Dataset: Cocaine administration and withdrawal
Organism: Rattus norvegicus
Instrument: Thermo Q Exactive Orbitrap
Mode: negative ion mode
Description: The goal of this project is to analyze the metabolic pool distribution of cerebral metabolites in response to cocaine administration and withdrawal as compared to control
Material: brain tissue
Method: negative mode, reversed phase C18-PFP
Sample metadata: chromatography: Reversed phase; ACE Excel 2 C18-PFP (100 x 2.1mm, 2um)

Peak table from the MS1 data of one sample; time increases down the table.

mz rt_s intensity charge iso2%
758.9 349 1.2e4 - -
924.5 349 1.2e4 - -
944.9 349 1.0e4 - -
653.5 349 1.0e4 - -
763.4 349 9.9e3 - -
942.7 349 8.4e3 - -
970.5 349 7.1e3 - -
654.6 349 7.0e3 - -
622.1 349 6.4e3 - -
975.2 349 5.8e3 - -
675.6 350 3.4e4 - -
954.6 350 1.7e4 - -
679.5 350 1.4e4 - -
996.0 350 1.2e4 - -
602.4 350 1.0e4 - -
273.2 350 1.0e4 - -
985.9 350 9.0e3 - -
734.8 350 8.5e3 - -
792.7 350 8.5e3 - -
797.9 350 7.8e3 - -
972.2 350 7.5e3 - -
787.6 350 6.9e3 - -
584.7 350 6.3e3 - -
393.7 350 3.7e4 - -
657.9 350 3.5e4 1 -
396.3 350 3.2e4 1 -
349.8 350 2.6e4 - -
370.8 350 2.1e4 - -
959.1 350 1.9e4 - -
227.2 350 1.9e4 - -
872.7 350 1.8e4 - -
943.5 350 1.8e4 - -
985.4 350 1.6e4 - -
946.1 350 1.5e4 - -
643.7 350 1.5e4 - -
917.3 350 1.5e4 - -
981.1 350 1.4e4 - -
952.2 350 1.2e4 - -
845.7 350 1.0e4 - -
791.8 350 9.6e3 - -
679.1 350 9.5e3 - -
922.4 350 9.3e3 - -
233.2 350 9.2e3 - -
405.4 350 8.0e3 - -
379.4 350 7.9e3 - -
419.3 350 6.5e3 - -
187.1 350 6.5e3 - -
380.4 350 6.5e3 - -
841.2 350 6.1e3 - -
571.7 350 6.1e3 - -
556.1 351 3.0e4 1 -
383.0 351 2.8e4 1 -
291.3 351 2.0e4 - -
931.3 351 1.9e4 - -
273.0 351 1.5e4 - -
250.9 351 1.5e4 - -
199.1 351 1.4e4 - -
443.4 351 1.2e4 - -
935.3 351 1.2e4 - -
732.1 351 9.8e3 - -
368.7 351 8.9e3 - -
813.9 351 8.7e3 - -
583.7 351 8.5e3 - -
189.0 351 8.0e3 - -
411.4 351 7.1e3 - -
570.0 351 2.5e4 - -
819.2 351 2.3e4 - -
626.8 351 2.3e4 - -
826.6 351 2.1e4 - -
712.5 351 2.0e4 - -
691.8 351 1.9e4 - -
959.6 351 1.4e4 - -
973.1 351 1.4e4 1 -
938.7 351 1.3e4 - -
968.3 351 1.2e4 - -
933.0 351 1.2e4 - -
907.5 351 1.2e4 - -
840.6 351 1.1e4 - -
921.0 351 9.9e3 - -
966.7 351 9.7e3 - -
314.2 351 8.9e3 - -
940.5 351 7.6e3 - -
983.1 351 7.3e3 - -
603.6 351 6.8e3 - -
801.5 351 6.1e3 - -
670.8 351 6.0e3 - -
515.3 351 5.7e3 - -
900.5 351 1.7e4 - -
916.8 351 1.5e4 - -
948.0 351 1.3e4 - -
705.0 351 1.2e4 - -
829.6 351 1.2e4 1 -
703.6 351 1.2e4 - -
398.4 351 1.0e4 - -
786.5 351 7.8e3 - -
793.6 351 7.8e3 - -
805.4 351 5.7e3 - -
341.4 352 1.3e4 - -
955.0 352 1.3e4 1 -
978.9 352 1.2e4 - -
